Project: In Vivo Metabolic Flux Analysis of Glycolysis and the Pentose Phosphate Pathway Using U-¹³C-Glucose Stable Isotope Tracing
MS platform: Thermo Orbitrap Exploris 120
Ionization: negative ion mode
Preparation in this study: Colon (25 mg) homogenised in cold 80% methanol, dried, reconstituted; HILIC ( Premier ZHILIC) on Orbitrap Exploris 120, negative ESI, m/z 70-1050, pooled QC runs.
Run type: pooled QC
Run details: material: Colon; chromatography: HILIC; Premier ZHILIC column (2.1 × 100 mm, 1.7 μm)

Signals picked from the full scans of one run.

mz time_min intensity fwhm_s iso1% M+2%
300.1024 0.49 5.4e5 2 - -
395.1243 0.49 4.3e5 1 - -
368.1051 0.49 4.3e5 1 - -
409.1100 0.49 3.5e5 2 - -
138.5873 0.49 2.4e5 2 - -
604.3625 0.49 1.1e6 5 - -
833.5182 0.49 1.0e6 5 - -
480.2735 0.49 9.1e5 5 - -
494.3252 0.49 5.7e5 5 38 -
478.2576 0.49 5.7e5 3 41 -
836.5402 0.49 5.7e5 5 - -
526.2575 0.49 5.2e5 5 - -
539.3551 0.49 4.7e5 3 - -
594.3774 0.49 3.6e5 3 - -
201.1496 0.49 3.4e5 3 - -
379.2489 0.49 3.0e5 7 - -
501.3002 0.49 2.7e5 5 - -
503.2652 0.49 2.5e5 5 - -
120.0315 0.49 2.5e5 4 - -
98.9490 0.49 2.2e5 1 - -
531.2727 0.50 1.8e6 5 29 -
606.3777 0.50 1.5e6 5 - -
563.3466 0.50 1.1e6 5 49 -
473.3272 0.50 9.3e5 5 29 -
528.3095 0.50 9.3e5 5 - -
409.2360 0.50 6.8e5 20 - -
497.2883 0.50 6.2e5 5 39 -
534.3564 0.50 5.6e5 5 - -
636.3493 0.50 4.6e5 18 - -
149.0096 0.50 4.4e5 1 - -
492.3460 0.50 4.2e5 6 - -
169.1234 0.50 3.9e5 2 - -
490.3302 0.50 3.7e5 5 - -
652.3230 0.50 3.6e5 4 - -
888.5688 0.50 3.1e5 5 - -
291.1384 0.50 2.7e5 1 - -
564.3669 0.50 2.5e5 4 - -
414.2133 0.50 1.3e6 3 28 -
220.1012 0.50 7.7e5 2 - -
269.1394 0.50 7.3e5 3 20 -
298.1296 0.50 5.6e5 25 - -
167.0201 0.50 4.9e5 1 - -
237.1496 0.50 3.1e5 2 - -
557.2776 0.50 2.3e5 5 - -
570.3681 0.50 2.1e5 4 - -
215.1653 0.51 1.1e6 2 - -
486.2979 0.51 2.1e5 3 - -
457.3323 0.51 9.7e5 5 - -
107.0502 0.51 6.8e5 1 - -
556.3265 0.51 5.1e5 5 - -
138.5876 0.51 2.8e5 3 - -
154.9474 0.51 2.1e5 5 - -
540.3669 0.52 1.3e6 4 30 -
569.3659 0.52 8.7e5 5 - -
957.6308 0.52 6.3e5 3 40 -
566.3460 0.52 4.7e5 5 34 -
72.9931 0.52 3.8e5 2 - -
501.3220 0.52 3.5e5 5 - -
488.3138 0.52 3.4e5 5 - -
297.1344 0.52 3.3e5 2 - -
529.3128 0.52 3.1e5 3 - -
203.0020 0.52 3.0e5 2 - -
257.1394 0.52 2.7e5 3 - -
405.1909 0.52 2.7e5 1 - -
281.1394 0.52 2.5e5 5 - -
273.1344 0.52 2.0e5 4 - -
168.9894 0.52 7.0e5 13 - -
1049.6781 0.52 6.6e5 3 - -
505.2573 0.52 3.9e5 2 - -
369.2141 0.52 3.5e5 2 - -
193.0255 0.52 3.0e5 1 - -
530.3254 0.52 2.8e5 5 - -
487.3427 0.52 2.8e5 5 - -
469.2570 0.52 2.5e5 2 - -
931.6151 0.52 8.0e5 2 50 19
690.3373 0.52 6.5e5 1 - -
277.1227 0.52 6.4e5 2 - -
481.2573 0.52 6.1e5 3 - -
536.2084 0.52 5.6e5 4 - -
734.3635 0.52 5.4e5 1 - -
561.3309 0.52 5.1e5 5 - -
532.3410 0.52 4.6e5 4 - -
959.6447 0.52 4.4e5 2 34 -
732.3474 0.52 3.7e5 1 - -
451.3050 0.52 3.5e5 4 - -
349.2020 0.52 3.2e5 2 - -
716.3527 0.52 2.7e5 1 - -
129.0557 0.52 2.4e5 2 - -
507.3285 0.53 8.5e5 5 - -
253.0467 0.53 6.6e5 2 - -
450.2990 0.53 6.4e5 4 - -
580.2351 0.53 5.1e5 7 42 -
1001.6566 0.53 4.8e5 2 65 -
434.2675 0.53 4.8e5 2 - -
285.2071 0.53 4.6e5 3 - -
492.3095 0.53 4.1e5 2 - -
562.2243 0.53 3.4e5 3 - -
535.3153 0.53 2.8e5 3 - -
678.3990 0.53 2.3e5 2 - -
975.6414 0.53 1.6e6 2 48 14
502.2940 0.53 1.4e6 3 32 -
973.6259 0.53 1.3e6 2 63 -
334.2105 0.53 1.0e6 4 - -
360.1962 0.53 9.8e5 1 - -
450.2068 0.53 9.4e5 2 - -
466.3302 0.53 8.7e5 2 27 -
211.1340 0.53 6.9e5 3 - -
274.1119 0.53 6.8e5 1 - -
301.1228 0.53 5.7e5 1 - -
832.5348 0.53 5.6e5 2 - -
260.0961 0.53 4.9e5 1 - -
498.2625 0.53 4.4e5 3 - -
85.0295 0.53 4.1e5 1 - -
170.9881 0.53 3.8e5 1 - -
270.2075 0.53 3.6e5 2 - -
287.2228 0.53 3.5e5 1 - -
301.0154 0.53 3.5e5 2 - -
234.1217 0.53 3.3e5 2 - -
509.2994 0.53 2.3e5 2 - -
846.5500 0.53 2.1e5 1 - -
915.5843 0.53 2.1e5 2 - -
143.1078 0.54 1.9e6 1 - -
329.2334 0.54 1.8e6 2 22 -
203.0824 0.54 1.5e6 2 - -
187.1340 0.54 1.3e6 2 - -
565.3018 0.54 1.3e6 1 35 -
233.1183 0.54 1.1e6 2 - -
129.0194 0.54 1.0e6 1 - -
947.6103 0.54 1.0e6 2 66 16
422.2677 0.54 8.1e5 2 - -
189.1285 0.54 7.9e5 1 - -
99.0088 0.54 7.3e5 2 - -
165.0921 0.54 6.5e5 1 - -
199.1340 0.54 6.4e5 2 - -
335.2228 0.54 5.9e5 5 - -
375.0342 0.54 5.8e5 2 - -
408.2521 0.54 4.8e5 2 - -
598.3723 0.54 4.7e5 3 - -
185.1183 0.54 4.5e5 2 - -
111.0088 0.54 4.1e5 1 - -
513.2026 0.54 4.0e5 1 - -
449.3271 0.54 3.7e5 2 - -
499.2669 0.54 3.7e5 2 - -
327.2177 0.54 3.6e5 2 - -
317.2123 0.54 3.5e5 1 - -
71.0138 0.54 3.3e5 1 - -
917.5997 0.54 3.3e5 2 51 -
576.3304 0.54 3.0e5 6 - -
474.2624 0.54 3.0e5 2 - -
788.5078 0.54 2.9e5 2 - -
301.1575 0.54 2.9e5 1 - -
257.1759 0.54 2.9e5 2 - -
435.2516 0.54 2.7e5 7 - -
959.6099 0.54 2.6e5 2 - -
789.5118 0.54 2.6e5 2 - -
931.5804 0.54 2.6e5 1 - -
514.3244 0.54 2.5e5 1 - -
579.2217 0.54 2.5e5 3 - -
201.1132 0.54 2.5e5 1 - -
219.0775 0.54 2.5e5 2 - -
259.1915 0.54 2.2e5 2 - -
961.6232 0.54 2.1e5 1 - -
884.6017 0.54 2.0e5 2 - -
945.5949 0.54 2.0e5 3 - -
461.3273 0.54 2.0e5 3 - -
93.0346 0.54 1.8e6 2 - -
221.0819 0.54 1.7e6 1 - -
134.0472 0.54 1.7e6 1 - -
296.0823 0.54 1.3e6 1 - -
487.3066 0.54 9.4e5 2 - -
570.3410 0.54 9.3e5 2 21 -
369.2281 0.54 9.3e5 2 - -
271.2067 0.54 8.2e5 1 - -
496.3045 0.54 6.0e5 2 - -
177.0921 0.54 5.8e5 1 - -
329.1906 0.54 5.8e5 1 - -
914.6489 0.54 4.8e5 2 55 -
438.2627 0.54 4.8e5 2 - -
192.0700 0.54 4.0e5 1 - -
79.9573 0.54 4.0e5 3 - -
193.0903 0.54 3.9e5 1 - -
912.6323 0.54 3.8e5 1 - -
844.5705 0.54 3.4e5 2 52 -
498.2896 0.54 3.3e5 1 - -
971.6103 0.54 3.3e5 3 68 -
397.2595 0.54 2.8e5 1 - -
668.3243 0.54 2.8e5 1 - -
381.2646 0.54 2.6e5 2 - -
889.5707 0.54 2.1e5 4 - -
828.5766 0.54 2.1e5 1 - -
387.2539 0.54 2.1e5 2 - -
503.3381 0.54 2.0e5 4 - -
783.5779 0.55 1.1e6 1 58 -
489.3223 0.55 9.1e5 2 - -
551.2545 0.55 6.5e5 1 - -
427.2621 0.55 5.8e5 2 33 43
424.2469 0.55 4.8e5 2 - -
190.0873 0.55 3.8e5 1 - -
663.3181 0.55 3.7e5 3 - -
437.2674 0.55 3.7e5 4 - -
457.2961 0.55 3.7e5 2 - -
331.2491 0.55 3.6e5 1 - -
550.3151 0.55 3.2e5 4 - -
870.5862 0.55 2.6e5 2 - -
327.2542 0.55 2.6e5 2 - -
468.2734 0.55 2.6e5 2 - -
447.3117 0.55 2.5e5 2 - -
473.2896 0.55 2.4e5 2 - -
444.2239 0.55 2.3e5 1 - -
173.9908 0.55 2.1e5 1 - -
405.2646 0.55 1.4e6 2 29 -
465.2857 0.55 7.3e5 2 - -
578.2192 0.55 5.0e5 6 - -
538.3149 0.55 2.1e5 3 - -
641.0904 0.55 2.0e5 15 - -
487.2732 0.56 2.5e5 2 - -
112.9856 0.58 5.3e5 1 - -
532.2985 0.59 2.4e5 14 36 -
866.5913 0.59 2.1e5 4 50 -
112.9856 0.60 9.0e5 2 - -
109.0295 0.60 3.6e5 2 - -
120.0316 0.61 2.1e5 138 - -
116.9286 0.62 8.6e5 5 - -
136.8917 0.62 5.7e5 16 - -
558.3228 0.62 3.2e5 19 - -
134.8947 0.62 1.7e6 3 - -
125.0357 0.62 2.4e5 4 - -
585.3518 0.63 3.5e5 14 - -
95.0251 0.63 2.1e5 3 - -
116.9285 0.63 8.9e5 1 - -
135.8948 0.63 2.2e5 12 - -
557.3204 0.64 1.1e6 16 - -
168.9894 0.64 5.5e5 17 - -
530.3018 0.66 6.0e5 21 - -
491.2391 0.67 2.2e5 17 - -
134.8947 0.68 1.4e6 10 - -
171.1027 0.68 3.3e5 11 - -
277.0597 0.68 3.0e5 5 - -
241.0830 0.69 1.1e6 6 12 -
116.9286 0.69 1.0e6 3 - -
247.0282 0.70 3.9e5 3 13 -
718.3322 0.70 2.2e5 3 45 -
116.9286 0.71 1.1e6 2 - -
154.9474 0.71 4.8e5 9 - -
692.3162 0.71 2.0e5 4 36 -
239.0310 0.72 5.7e5 4 13 -
174.0230 0.72 4.8e5 4 - -
162.9029 0.72 2.3e5 2 - -
173.9866 0.73 2.1e5 2 - -
137.0244 0.74 2.3e5 3 - -
116.9286 0.75 1.2e6 3 - -
196.9943 0.76 2.0e5 13 - -
154.9474 0.76 5.0e5 4 - -
279.0809 0.77 2.2e5 9 19 -
200.0135 0.77 7.3e5 4 9 -
172.9579 0.77 3.8e5 12 - -
182.0459 0.79 2.9e5 4 - -
243.0445 0.80 2.3e5 6 - -
606.3526 0.81 1.3e6 3 32 8
634.3840 0.81 4.0e5 3 34 12
129.0557 0.81 8.9e5 8 - -
265.1479 0.81 4.7e5 23 16 -
112.0170 0.81 2.5e5 2 - -
311.2228 0.82 2.4e5 14 27 -
188.0023 0.82 2.4e5 2 - -
117.9287 0.83 2.0e5 20 - -
217.0176 0.84 6.8e5 2 9 -
321.0949 0.84 2.8e5 10 - -
233.0125 0.85 6.4e5 3 12 4
232.8592 0.85 3.1e5 1 - -
263.0440 0.88 3.6e5 4 11 34
259.0459 0.88 2.7e5 4 13 -
227.0674 0.88 8.2e5 4 11 -
116.9286 0.89 1.5e6 10 - -
149.0608 0.90 5.7e5 4 - -
189.0339 0.90 2.5e5 4 - -
85.0043 0.91 4.3e5 32 - -
141.0170 0.92 4.1e5 24 - -
562.2553 0.92 3.6e5 13 27 -
223.0361 0.92 2.0e6 4 10 -
136.0040 0.92 2.8e5 3 - -
522.2838 0.93 6.0e5 38 - -
526.3051 0.93 3.1e5 28 - -
233.0125 0.93 9.0e5 2 12 6
194.9058 0.93 3.2e5 9 - -
150.9889 0.94 2.3e5 3 - -
146.9660 0.94 3.7e5 10 - -
546.2816 0.95 5.0e5 12 - -
293.0546 0.97 3.5e5 3 15 31
621.3054 0.98 3.5e5 36 - -
212.0201 0.98 2.3e5 3 10 -
257.0779 0.98 1.0e6 4 11 -
80.9652 0.98 4.9e5 3 - -
600.3235 0.98 4.5e5 39 - -
212.0023 0.99 1.8e6 3 9 4
369.2282 0.99 1.0e6 14 - -
620.2923 0.99 3.2e5 27 - -
141.0170 0.99 4.5e5 5 - -
599.3203 1.00 1.5e6 39 - -
254.0129 1.00 4.9e5 2 11 -
243.1714 1.00 2.8e5 4 16 -
619.2888 1.00 1.0e6 31 - -
253.1446 1.00 3.4e5 21 - -
232.9247 1.01 4.6e5 4 - -
595.2889 1.01 4.3e5 28 31 -
154.9474 1.01 9.6e5 12 - -
172.9579 1.01 6.6e5 13 - -
196.9943 1.01 4.3e5 10 - -
73.0295 1.01 3.5e5 6 - -
178.9837 1.01 2.0e5 8 - -
141.0169 1.02 4.8e5 1 - -
159.0299 1.02 2.2e5 3 - -
612.4118 1.02 2.1e5 4 44 -
162.0772 1.02 3.5e5 3 - -
597.3048 1.03 5.0e5 29 - -
116.9286 1.03 8.8e5 2 - -
129.0194 1.04 3.4e5 3 - -
149.9867 1.05 2.2e5 4 - -
124.9914 1.05 2.1e5 2 - -
176.9975 1.05 2.0e5 4 - -
233.0125 1.06 5.3e5 3 9 -
333.1127 1.06 3.7e5 8 13 -
87.0087 1.06 3.0e5 1 - -
184.0696 1.06 2.9e5 1 - -
370.2316 1.06 2.4e5 13 - -
134.8947 1.08 4.6e5 10 - -
175.0183 1.08 4.1e5 1 - -
87.0088 1.08 5.6e5 3 - -
139.0765 1.08 4.6e5 3 9 -
141.0169 1.09 4.6e5 1 - -
115.0401 1.09 3.3e5 4 - -
175.0183 1.11 5.1e5 2 - -
119.9761 1.11 3.3e5 9 - -
540.1757 1.11 2.5e5 4 - -
194.9058 1.11 2.3e5 7 - -
218.9968 1.11 2.2e5 2 - -
116.9286 1.11 1.6e6 5 - -
227.9972 1.11 3.2e5 3 - -
78.9189 1.11 2.3e5 3 - -
383.0278 1.12 2.0e5 5 - -
217.0030 1.12 1.1e6 19 - -
571.2888 1.12 7.8e5 29 - -
533.1863 1.12 7.6e5 4 21 4
366.0147 1.12 6.5e5 4 13 -
135.0442 1.12 3.3e5 4 - -
541.1719 1.13 9.8e5 4 24 4
489.2835 1.13 5.2e5 8 - -
505.2572 1.13 3.4e5 9 29 -
329.0852 1.13 3.3e5 4 - -
572.2185 1.13 3.2e5 14 30 -
119.9761 1.13 3.1e5 4 - -
382.0303 1.13 3.0e5 5 12 38
80.9168 1.13 2.6e5 6 - -
236.0928 1.13 2.4e5 4 16 -
492.2579 1.14 2.0e5 9 - -
467.3014 1.16 5.4e5 14 34 -
572.2915 1.17 2.1e5 24 - -
503.2683 1.17 3.6e5 11 22 -
172.9579 1.18 4.2e5 8 - -
409.2867 1.18 2.6e5 11 - -
146.9660 1.20 4.7e5 13 - -
82.9541 1.21 1.1e6 2 - -
84.9512 1.21 3.5e5 2 - -
154.9474 1.21 5.7e5 8 - -
168.9894 1.21 3.7e5 3 - -
194.9059 1.22 2.9e5 5 - -
111.0200 1.24 5.6e5 1 - -
147.0299 1.25 5.8e5 3 6 -
110.0247 1.25 4.2e5 1 - -
129.0194 1.25 2.4e5 5 - -
133.9918 1.25 2.1e5 3 - -
158.9391 1.26 2.2e5 43 - -
150.0230 1.27 4.6e5 1 - -
347.0472 1.27 2.5e5 3 - -
363.0211 1.27 2.4e5 3 - -
301.0209 1.27 2.2e5 4 - -
158.9391 1.27 2.7e5 15 - -
328.0399 1.27 4.3e5 4 12 -
607.0916 1.27 3.7e5 2 28 -
101.0608 1.27 2.4e5 21 - -
153.0306 1.28 1.3e6 2 9 -
651.3499 1.28 3.7e5 3 41 -
344.0137 1.28 3.3e5 4 10 -
117.9287 1.28 2.9e5 11 - -
585.0998 1.28 2.7e5 3 32 -
525.0877 1.28 2.0e6 2 21 7
509.1137 1.28 1.6e6 2 21 5
325.0654 1.28 1.5e6 3 12 -
140.0353 1.28 7.6e5 2 - -
543.0515 1.28 3.3e5 2 40 44
591.1168 1.28 3.3e5 2 30 -
359.0030 1.28 3.1e5 3 11 48
324.9864 1.28 2.7e5 5 - -
775.1652 1.28 2.6e5 2 30 -
341.0391 1.28 2.6e5 3 23 -
566.0309 1.28 2.1e5 2 33 -
565.0331 1.28 2.1e5 3 - -
152.0353 1.29 1.3e6 3 10 9
153.0306 1.29 1.3e6 3 9 -
228.0514 1.29 1.2e6 3 11 -
